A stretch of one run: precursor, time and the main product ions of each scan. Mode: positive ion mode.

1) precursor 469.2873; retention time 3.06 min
{133.085, 100}
{177.111, 47}
{89.058, 32}
{393.203, 18}
{349.186, 17}
{221.138, 16}
{437.234, 15}
{305.159, 14}
{199.093, 10}
{419.221, 8}

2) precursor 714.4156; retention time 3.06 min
{133.086, 100}
{177.111, 74}
{711.387, 59}
{144.076, 49}
{711.886, 44}
{712.395, 42}
{166.091, 42}
{221.137, 28}
{283.171, 25}
{89.057, 21}

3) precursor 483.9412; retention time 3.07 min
{251.081, 100}
{133.086, 86}
{207.053, 68}
{277.095, 54}
{233.069, 49}
{181.040, 37}
{221.141, 36}
{177.110, 31}
{174.068, 30}
{481.920, 26}

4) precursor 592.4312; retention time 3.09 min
{470.269, 100}
{345.180, 58}
{574.406, 26}
{161.135, 21}
{344.181, 16}
{147.118, 16}
{255.211, 16}
{140.143, 15}
{343.167, 14}
{471.272, 12}

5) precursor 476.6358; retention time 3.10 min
{133.084, 100}
{89.058, 42}
{177.112, 25}
{87.043, 16}
{117.089, 13}
{102.065, 9}
{134.090, 9}
{115.074, 5}
{239.151, 4}
{159.102, 4}

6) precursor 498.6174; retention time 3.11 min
{496.937, 100}
{133.085, 97}
{496.601, 93}
{177.111, 77}
{251.082, 60}
{277.096, 52}
{207.053, 42}
{233.068, 35}
{240.112, 31}
{321.120, 29}

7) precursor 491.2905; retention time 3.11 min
{133.085, 100}
{177.112, 73}
{474.361, 23}
{251.079, 22}
{89.060, 20}
{221.137, 19}
{277.098, 18}
{481.260, 18}
{283.177, 16}
{437.232, 14}

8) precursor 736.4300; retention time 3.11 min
{133.085, 100}
{177.112, 85}
{733.410, 46}
{166.089, 35}
{733.910, 28}
{89.060, 24}
{144.077, 22}
{210.117, 22}
{188.102, 21}
{283.177, 18}

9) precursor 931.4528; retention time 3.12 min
{639.340, 100}
{222.112, 69}
{293.185, 62}
{621.332, 53}
{219.151, 44}
{640.344, 41}
{293.102, 30}
{291.172, 26}
{439.268, 26}
{147.043, 25}

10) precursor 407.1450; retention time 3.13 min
{286.027, 100}
{287.029, 29}
{258.031, 18}
{288.026, 16}
{318.050, 14}
{339.221, 9}
{320.053, 7}
{251.081, 6}
{319.058, 5}
{259.036, 5}

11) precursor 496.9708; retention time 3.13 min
{133.085, 100}
{177.112, 70}
{89.059, 40}
{393.210, 30}
{437.238, 26}
{481.261, 25}
{221.137, 23}
{349.180, 20}
{134.088, 11}
{305.158, 11}

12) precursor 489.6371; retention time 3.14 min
{133.085, 100}
{89.058, 61}
{177.112, 41}
{131.071, 13}
{239.146, 9}
{87.043, 8}
{133.057, 8}
{102.066, 7}
{134.089, 6}
{90.061, 6}

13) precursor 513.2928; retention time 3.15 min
{511.273, 100}
{511.610, 98}
{133.085, 68}
{177.111, 55}
{251.081, 37}
{89.059, 34}
{207.055, 33}
{277.098, 31}
{144.077, 27}
{188.104, 26}

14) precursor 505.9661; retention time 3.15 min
{133.085, 100}
{177.112, 70}
{89.058, 45}
{221.137, 27}
{277.096, 18}
{152.059, 17}
{283.173, 16}
{196.083, 16}
{166.087, 15}
{251.078, 14}

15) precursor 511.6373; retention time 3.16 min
{133.084, 100}
{177.112, 89}
{277.093, 67}
{251.080, 51}
{207.052, 35}
{89.058, 34}
{283.176, 28}
{221.138, 27}
{365.146, 26}
{240.113, 25}

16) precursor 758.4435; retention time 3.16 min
{177.111, 100}
{133.086, 52}
{755.932, 21}
{144.074, 21}
{188.097, 17}
{283.176, 17}
{755.415, 17}
{166.090, 17}
{756.432, 14}
{89.060, 11}

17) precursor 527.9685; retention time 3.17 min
{525.951, 100}
{526.286, 96}
{177.111, 66}
{133.083, 48}
{251.081, 39}
{221.138, 37}
{207.054, 31}
{277.094, 30}
{144.077, 30}
{188.101, 25}

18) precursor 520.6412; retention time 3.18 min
{133.085, 100}
{177.112, 74}
{221.138, 32}
{144.075, 28}
{89.058, 27}
{188.102, 17}
{166.089, 17}
{294.114, 17}
{283.174, 14}
{174.072, 13}

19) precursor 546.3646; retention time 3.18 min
{156.076, 100}
{510.331, 42}
{492.321, 33}
{110.070, 30}
{528.344, 28}
{337.252, 15}
{493.323, 14}
{511.336, 13}
{251.081, 11}
{529.347, 11}

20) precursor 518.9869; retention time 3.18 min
{133.085, 100}
{177.111, 87}
{221.137, 27}
{89.059, 25}
{166.089, 22}
{481.263, 18}
{174.070, 18}
{144.077, 17}
{188.102, 16}
{199.094, 16}

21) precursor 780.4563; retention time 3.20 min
{133.085, 100}
{177.112, 70}
{221.136, 61}
{188.104, 50}
{89.058, 47}
{283.173, 40}
{221.081, 23}
{777.432, 23}
{777.927, 23}
{232.132, 21}

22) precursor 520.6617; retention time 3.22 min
{133.085, 100}
{89.059, 52}
{177.111, 48}
{102.066, 11}
{87.043, 10}
{221.136, 9}
{239.152, 8}
{134.087, 7}
{111.072, 6}
{117.089, 6}

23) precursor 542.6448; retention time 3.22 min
{540.628, 100}
{540.961, 94}
{133.084, 40}
{177.112, 34}
{144.076, 25}
{188.102, 19}
{166.090, 15}
{251.079, 14}
{221.139, 13}
{89.059, 12}

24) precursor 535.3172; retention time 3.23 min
{133.085, 100}
{177.111, 70}
{221.136, 23}
{144.077, 19}
{166.090, 18}
{283.174, 15}
{188.103, 14}
{331.173, 13}
{89.058, 13}
{525.288, 11}

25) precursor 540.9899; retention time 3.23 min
{133.085, 100}
{177.111, 82}
{144.077, 57}
{251.081, 46}
{221.138, 33}
{188.104, 32}
{210.117, 32}
{166.090, 28}
{277.097, 23}
{89.058, 23}

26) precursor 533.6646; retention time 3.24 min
{133.085, 100}
{177.112, 65}
{89.058, 40}
{221.139, 19}
{174.073, 10}
{239.149, 10}
{525.284, 10}
{287.146, 10}
{251.081, 9}
{393.212, 9}

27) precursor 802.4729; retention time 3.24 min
{133.087, 100}
{177.113, 63}
{89.060, 32}
{221.138, 31}
{799.452, 21}
{134.086, 20}
{144.078, 19}
{789.465, 19}
{523.269, 18}
{283.173, 18}

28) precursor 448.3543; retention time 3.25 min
{430.331, 100}
{431.334, 32}
{128.069, 11}
{273.220, 7}
{255.212, 6}
{325.149, 4}
{432.333, 4}
{129.073, 3}
{100.074, 2}
{156.099, 2}

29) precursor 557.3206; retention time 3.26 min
{555.639, 100}
{555.303, 95}
{133.084, 44}
{177.112, 41}
{144.078, 24}
{221.138, 19}
{166.089, 18}
{188.104, 15}
{251.081, 12}
{210.116, 12}

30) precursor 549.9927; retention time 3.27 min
{133.085, 100}
{177.112, 87}
{221.137, 35}
{89.059, 33}
{188.102, 23}
{144.076, 19}
{283.178, 18}
{166.088, 16}
{196.084, 12}
{525.288, 11}

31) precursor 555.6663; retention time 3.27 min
{133.085, 100}
{177.112, 78}
{144.077, 63}
{188.103, 36}
{251.079, 35}
{221.137, 35}
{210.118, 26}
{166.089, 26}
{277.100, 22}
{283.174, 21}

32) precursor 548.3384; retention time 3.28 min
{133.085, 100}
{177.112, 75}
{221.140, 31}
{283.175, 22}
{89.060, 17}
{166.089, 16}
{144.076, 10}
{525.285, 10}
{393.212, 10}
{298.166, 9}

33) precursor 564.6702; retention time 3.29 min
{133.085, 100}
{177.113, 89}
{221.138, 29}
{144.077, 28}
{89.058, 25}
{188.102, 19}
{283.176, 17}
{166.089, 16}
{375.198, 15}
{210.116, 11}

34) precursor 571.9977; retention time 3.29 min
{570.311, 100}
{569.978, 95}
{133.085, 36}
{177.111, 34}
{144.076, 27}
{188.103, 20}
{166.089, 15}
{210.117, 11}
{251.077, 10}
{221.139, 10}

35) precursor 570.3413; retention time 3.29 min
{133.085, 100}
{177.111, 81}
{144.077, 68}
{188.103, 52}
{166.089, 41}
{210.118, 29}
{89.059, 29}
{221.140, 24}
{283.174, 17}
{196.084, 16}

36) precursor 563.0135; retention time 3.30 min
{133.085, 100}
{177.111, 100}
{144.076, 31}
{221.139, 31}
{89.058, 29}
{166.088, 24}
{188.103, 21}
{283.175, 16}
{210.116, 12}
{479.249, 11}

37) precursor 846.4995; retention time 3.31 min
{133.085, 100}
{177.110, 51}
{188.104, 48}
{144.078, 33}
{166.091, 25}
{221.138, 20}
{844.500, 18}
{175.094, 15}
{622.035, 14}
{134.088, 14}

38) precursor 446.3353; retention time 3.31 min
{428.315, 100}
{429.319, 30}
{128.070, 15}
{161.132, 5}
{430.322, 5}
{271.204, 4}
{156.101, 3}
{140.107, 2}
{277.096, 2}
{251.076, 2}

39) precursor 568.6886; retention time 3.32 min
{133.085, 100}
{177.113, 92}
{221.139, 33}
{166.090, 24}
{89.059, 22}
{144.075, 21}
{188.102, 20}
{283.178, 17}
{481.262, 15}
{134.089, 15}

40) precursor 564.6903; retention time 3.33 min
{133.085, 100}
{89.058, 35}
{177.111, 34}
{87.042, 12}
{102.067, 11}
{221.140, 8}
{315.167, 8}
{117.090, 7}
{134.088, 6}
{239.148, 6}

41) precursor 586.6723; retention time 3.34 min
{584.990, 100}
{584.653, 86}
{133.086, 83}
{177.111, 55}
{144.076, 49}
{166.088, 39}
{188.102, 28}
{221.140, 17}
{283.174, 16}
{210.116, 14}

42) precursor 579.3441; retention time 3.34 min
{133.085, 100}
{177.111, 73}
{221.138, 25}
{144.077, 20}
{283.177, 15}
{89.059, 14}
{188.104, 14}
{166.090, 14}
{199.096, 9}
{210.113, 8}

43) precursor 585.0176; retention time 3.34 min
{133.085, 100}
{177.112, 74}
{144.077, 30}
{188.102, 29}
{166.090, 25}
{221.137, 24}
{89.058, 22}
{558.020, 21}
{210.118, 16}
{283.176, 15}

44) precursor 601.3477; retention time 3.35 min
{599.663, 100}
{599.332, 66}
{133.085, 65}
{177.111, 55}
{144.075, 45}
{188.105, 38}
{166.089, 30}
{210.118, 23}
{221.139, 23}
{89.059, 17}

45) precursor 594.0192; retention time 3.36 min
{133.085, 100}
{177.111, 91}
{144.076, 47}
{221.138, 35}
{188.102, 34}
{166.091, 30}
{283.173, 25}
{89.058, 18}
{300.182, 18}
{569.316, 15}

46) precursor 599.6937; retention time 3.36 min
{133.085, 100}
{177.112, 81}
{144.076, 67}
{188.104, 63}
{166.089, 56}
{210.115, 35}
{221.140, 26}
{232.130, 22}
{254.144, 20}
{89.057, 20}

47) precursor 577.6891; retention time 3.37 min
{133.084, 100}
{177.111, 41}
{89.059, 34}
{102.067, 19}
{131.071, 14}
{221.137, 11}
{87.044, 11}
{134.091, 10}
{283.173, 9}
{124.080, 9}

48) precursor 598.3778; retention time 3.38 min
{133.085, 100}
{177.112, 74}
{188.101, 25}
{89.058, 24}
{144.078, 22}
{221.137, 21}
{166.090, 19}
{569.309, 14}
{283.176, 14}
{331.175, 13}

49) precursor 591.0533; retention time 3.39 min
{133.085, 100}
{177.110, 63}
{89.059, 33}
{221.137, 17}
{87.042, 13}
{283.175, 7}
{175.097, 7}
{265.166, 6}
{131.066, 6}
{525.288, 6}

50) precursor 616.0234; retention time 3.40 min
{614.336, 100}
{133.085, 94}
{177.112, 89}
{614.005, 86}
{166.090, 61}
{144.077, 59}
{188.103, 48}
{221.137, 24}
{89.059, 21}
{251.080, 19}

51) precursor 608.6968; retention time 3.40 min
{133.085, 100}
{177.112, 84}
{221.140, 31}
{166.089, 26}
{283.175, 26}
{89.059, 23}
{188.104, 17}
{144.076, 16}
{210.116, 12}
{481.261, 11}

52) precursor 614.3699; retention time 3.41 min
{177.112, 100}
{133.085, 95}
{221.136, 36}
{188.103, 34}
{166.087, 25}
{89.060, 18}
{283.173, 16}
{569.306, 15}
{131.066, 13}
{287.145, 13}

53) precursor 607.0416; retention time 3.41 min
{177.112, 100}
{133.084, 99}
{89.059, 33}
{221.139, 33}
{144.076, 19}
{175.098, 14}
{283.176, 12}
{166.092, 12}
{117.090, 11}
{134.088, 11}

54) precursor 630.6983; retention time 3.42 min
{133.084, 100}
{177.111, 87}
{629.014, 87}
{166.090, 86}
{628.682, 83}
{188.103, 65}
{144.076, 63}
{221.138, 34}
{210.116, 29}
{232.131, 26}

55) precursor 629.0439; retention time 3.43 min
{133.086, 100}
{188.103, 53}
{177.111, 52}
{144.076, 41}
{166.090, 36}
{221.137, 32}
{210.116, 26}
{283.172, 24}
{232.129, 22}
{89.056, 20}

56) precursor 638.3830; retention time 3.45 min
{133.085, 100}
{177.111, 76}
{602.027, 35}
{221.137, 20}
{283.169, 20}
{89.060, 18}
{166.090, 17}
{199.097, 12}
{175.099, 11}
{375.194, 11}

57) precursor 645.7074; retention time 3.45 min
{177.113, 100}
{644.013, 90}
{133.086, 70}
{188.104, 48}
{166.088, 42}
{643.684, 38}
{643.353, 38}
{283.176, 33}
{144.077, 33}
{221.137, 32}

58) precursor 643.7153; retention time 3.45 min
{133.085, 100}
{177.112, 90}
{602.023, 64}
{188.102, 42}
{166.089, 33}
{144.076, 29}
{89.058, 24}
{221.138, 24}
{232.130, 21}
{283.165, 18}

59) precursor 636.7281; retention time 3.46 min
{177.112, 100}
{133.085, 79}
{283.175, 32}
{89.059, 30}
{221.139, 26}
{144.077, 17}
{188.102, 15}
{613.337, 15}
{375.201, 13}
{349.181, 12}

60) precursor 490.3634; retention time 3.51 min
{273.221, 100}
{255.210, 36}
{161.132, 31}
{412.323, 30}
{135.079, 25}
{274.223, 15}
{149.096, 14}
{443.316, 12}
{395.294, 12}
{147.081, 11}

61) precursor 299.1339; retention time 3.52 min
{107.048, 100}
{133.063, 80}
{145.063, 48}
{245.097, 23}
{235.113, 14}
{248.080, 14}
{105.068, 14}
{108.050, 14}
{217.103, 12}
{161.059, 10}

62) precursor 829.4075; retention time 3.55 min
{250.156, 100}
{338.186, 18}
{356.198, 12}
{146.058, 10}
{310.186, 9}
{251.156, 8}
{474.198, 6}
{723.342, 6}
{312.209, 5}
{265.135, 4}

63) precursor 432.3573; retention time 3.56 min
{414.335, 100}
{415.339, 36}
{112.076, 12}
{273.221, 7}
{255.214, 6}
{416.348, 6}
{161.133, 6}
{124.109, 3}
{398.339, 2}
{274.220, 2}

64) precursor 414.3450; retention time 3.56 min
{98.094, 100}
{255.210, 91}
{161.132, 62}
{251.086, 61}
{331.220, 61}
{209.076, 56}
{398.339, 45}
{112.076, 44}
{210.088, 43}
{216.118, 41}

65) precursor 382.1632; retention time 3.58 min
{182.049, 100}
{250.111, 46}
{194.049, 29}
{183.053, 8}
{251.114, 4}
{184.043, 3}
{195.054, 3}
{165.022, 2}
{252.104, 2}
{134.044, 2}

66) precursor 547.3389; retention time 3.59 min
{299.175, 100}
{300.182, 52}
{423.257, 13}
{301.183, 12}
{424.257, 10}
{298.165, 6}
{423.199, 4}
{422.238, 4}
{545.327, 3}
{123.080, 3}

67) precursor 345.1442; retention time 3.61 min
{201.047, 100}
{166.077, 69}
{203.044, 22}
{165.070, 20}
{202.050, 18}
{167.080, 8}
{204.048, 4}
{163.073, 4}
{166.043, 2}
{228.138, 1}

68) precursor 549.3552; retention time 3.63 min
{301.191, 100}
{424.259, 96}
{426.275, 71}
{425.263, 31}
{427.274, 24}
{299.176, 23}
{302.195, 20}
{300.181, 17}
{428.281, 4}
{166.086, 3}

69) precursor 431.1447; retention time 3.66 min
{414.337, 100}
{273.222, 41}
{415.340, 36}
{161.131, 18}
{255.210, 15}
{162.130, 14}
{140.107, 9}
{147.117, 7}
{385.308, 7}
{396.332, 6}

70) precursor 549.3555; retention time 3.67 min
{300.182, 100}
{299.175, 50}
{301.187, 20}
{425.266, 17}
{424.260, 12}
{426.271, 6}
{302.190, 2}
{227.155, 2}
{285.158, 2}

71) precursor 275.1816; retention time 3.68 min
{241.169, 100}
{225.140, 87}
{226.143, 60}
{136.076, 47}
{240.162, 39}
{227.153, 37}
{211.123, 35}
{239.156, 34}
{260.127, 31}
{198.114, 29}

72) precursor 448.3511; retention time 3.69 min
{430.333, 100}
{273.221, 63}
{431.334, 31}
{255.211, 30}
{161.130, 19}
{383.295, 16}
{274.221, 10}
{156.103, 10}
{445.384, 8}
{133.089, 8}

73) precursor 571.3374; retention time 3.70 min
{322.165, 100}
{321.154, 69}
{446.238, 58}
{447.249, 51}
{323.170, 45}
{448.257, 36}
{148.072, 32}
{202.085, 18}
{300.182, 16}
{402.250, 15}

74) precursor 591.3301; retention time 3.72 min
{466.233, 100}
{299.138, 40}
{467.236, 32}
{300.142, 8}
{468.240, 5}
{464.216, 3}
{406.214, 2}
{301.150, 2}
{465.221, 1}
{297.122, 1}

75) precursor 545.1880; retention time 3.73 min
{300.183, 100}
{299.177, 47}
{509.156, 22}
{389.100, 15}
{425.272, 14}
{545.190, 11}
{390.110, 11}
{424.262, 8}
{527.166, 8}
{510.170, 8}

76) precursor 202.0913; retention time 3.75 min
{145.064, 100}
{155.060, 97}
{117.070, 50}
{115.054, 32}
{103.053, 28}
{146.069, 17}
{156.063, 14}
{127.055, 11}
{131.047, 10}
{157.068, 7}

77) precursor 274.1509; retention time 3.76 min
{189.055, 100}
{115.052, 37}
{143.049, 25}
{123.042, 22}
{171.041, 20}
{147.041, 19}
{161.063, 13}
{105.071, 12}
{190.063, 11}
{151.098, 8}

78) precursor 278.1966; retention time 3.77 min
{191.085, 100}
{218.108, 74}
{233.132, 62}
{205.100, 59}
{179.084, 36}
{204.092, 33}
{105.069, 33}
{117.068, 31}
{178.078, 30}
{203.086, 27}

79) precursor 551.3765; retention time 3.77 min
{426.275, 100}
{301.191, 62}
{427.278, 29}
{302.195, 12}
{300.184, 10}
{428.279, 5}
{299.176, 3}
{126.091, 2}
{180.102, 2}
{166.085, 2}

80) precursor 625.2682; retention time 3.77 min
{622.028, 100}
{623.032, 30}
{540.005, 15}
{477.989, 6}
{558.015, 5}
{541.008, 5}
{475.993, 4}
{393.969, 4}
{455.987, 3}
{413.976, 3}

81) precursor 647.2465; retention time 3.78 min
{647.239, 100}
{107.086, 8}
{445.288, 7}
{613.302, 6}
{631.210, 6}
{373.140, 5}
{174.104, 5}
{541.206, 5}
{250.915, 5}
{485.211, 5}

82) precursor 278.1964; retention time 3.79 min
{191.085, 100}
{218.109, 65}
{205.100, 55}
{233.132, 55}
{117.069, 46}
{105.069, 39}
{179.084, 39}
{203.085, 37}
{204.092, 33}
{178.078, 32}

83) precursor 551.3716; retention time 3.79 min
{426.275, 100}
{301.191, 62}
{427.278, 27}
{302.194, 13}
{300.184, 6}
{428.282, 4}
{126.090, 2}
{180.103, 2}
{299.179, 2}
{166.088, 2}

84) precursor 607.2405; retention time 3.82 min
{315.051, 100}
{316.053, 22}
{464.223, 20}
{465.222, 15}
{168.104, 13}
{301.151, 9}
{299.133, 7}
{589.302, 6}
{406.212, 6}
{480.127, 6}

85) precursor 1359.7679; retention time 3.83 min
{437.304, 100}
{455.315, 62}
{438.308, 35}
{235.133, 34}
{391.301, 31}
{481.296, 31}
{453.300, 30}
{187.148, 26}
{201.162, 26}
{203.179, 23}

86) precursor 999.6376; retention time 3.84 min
{437.304, 100}
{187.148, 49}
{455.315, 48}
{235.133, 44}
{438.309, 41}
{391.299, 40}
{481.299, 34}
{435.287, 31}
{419.294, 30}
{203.178, 30}

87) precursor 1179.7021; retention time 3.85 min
{437.305, 100}
{455.314, 95}
{481.294, 65}
{453.301, 50}
{391.297, 48}
{435.288, 39}
{201.163, 38}
{409.308, 37}
{187.146, 32}
{456.316, 32}

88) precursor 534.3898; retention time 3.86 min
{474.355, 100}
{299.236, 39}
{456.346, 37}
{317.250, 33}
{475.359, 30}
{427.318, 23}
{281.225, 22}
{516.366, 21}
{165.092, 13}
{457.346, 11}

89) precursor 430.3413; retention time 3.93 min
{412.322, 100}
{413.323, 27}
{112.075, 15}
{273.220, 10}
{271.206, 8}
{414.332, 7}
{161.134, 7}
{124.113, 4}
{255.209, 2}
{415.332, 2}

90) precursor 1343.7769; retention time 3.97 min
{437.305, 100}
{455.312, 84}
{419.296, 46}
{391.299, 35}
{438.308, 32}
{483.308, 32}
{392.302, 28}
{187.148, 24}
{409.307, 23}
{465.296, 23}

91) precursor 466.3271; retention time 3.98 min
{412.284, 100}
{337.253, 70}
{227.145, 39}
{209.131, 39}
{319.243, 35}
{338.258, 33}
{213.164, 32}
{199.149, 28}
{413.296, 27}
{227.178, 26}

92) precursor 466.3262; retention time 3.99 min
{412.284, 100}
{337.252, 94}
{319.243, 65}
{213.163, 63}
{209.132, 52}
{227.142, 50}
{199.150, 43}
{413.288, 37}
{159.114, 30}
{211.150, 28}

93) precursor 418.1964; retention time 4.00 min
{244.096, 100}
{289.129, 57}
{130.064, 33}
{245.095, 13}
{290.132, 6}
{243.088, 5}
{119.050, 3}
{187.077, 3}
{225.162, 3}
{251.183, 2}

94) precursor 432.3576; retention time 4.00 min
{414.338, 100}
{415.340, 30}
{112.075, 19}
{412.317, 11}
{255.212, 9}
{273.222, 7}
{430.322, 6}
{113.078, 5}
{271.206, 5}
{416.344, 5}

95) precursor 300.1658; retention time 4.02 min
{169.065, 100}
{141.070, 90}
{215.071, 28}
{197.060, 28}
{187.075, 16}
{170.069, 15}
{131.045, 12}
{142.072, 10}
{103.054, 7}
{147.043, 7}

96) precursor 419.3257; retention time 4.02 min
{244.096, 100}
{289.130, 56}
{130.064, 36}
{245.099, 20}
{183.118, 18}
{251.179, 18}
{383.293, 12}
{365.283, 12}
{290.136, 9}
{239.178, 8}

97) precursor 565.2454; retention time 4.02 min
{265.086, 100}
{291.066, 51}
{247.076, 26}
{237.092, 24}
{263.068, 23}
{147.045, 19}
{563.349, 15}
{292.067, 10}
{402.176, 9}
{219.086, 8}

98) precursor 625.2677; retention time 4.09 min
{622.029, 100}
{623.033, 30}
{540.008, 16}
{477.989, 6}
{325.106, 5}
{558.016, 5}
{475.994, 4}
{541.010, 4}
{351.086, 3}
{455.988, 3}

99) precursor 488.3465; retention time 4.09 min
{271.207, 100}
{428.316, 99}
{161.133, 30}
{410.306, 28}
{272.209, 25}
{165.091, 16}
{381.276, 15}
{161.096, 13}
{121.061, 12}
{382.286, 12}

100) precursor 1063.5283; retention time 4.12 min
{445.294, 100}
{446.299, 32}
{607.347, 16}
{331.227, 12}
{325.112, 11}
{295.101, 10}
{163.059, 10}
{145.049, 10}
{427.286, 8}
{447.300, 5}

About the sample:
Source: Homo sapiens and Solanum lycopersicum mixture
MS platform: maXis
Serum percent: 20
Extract: 70/30 methanol/water, SPE Oasis HLB
Material: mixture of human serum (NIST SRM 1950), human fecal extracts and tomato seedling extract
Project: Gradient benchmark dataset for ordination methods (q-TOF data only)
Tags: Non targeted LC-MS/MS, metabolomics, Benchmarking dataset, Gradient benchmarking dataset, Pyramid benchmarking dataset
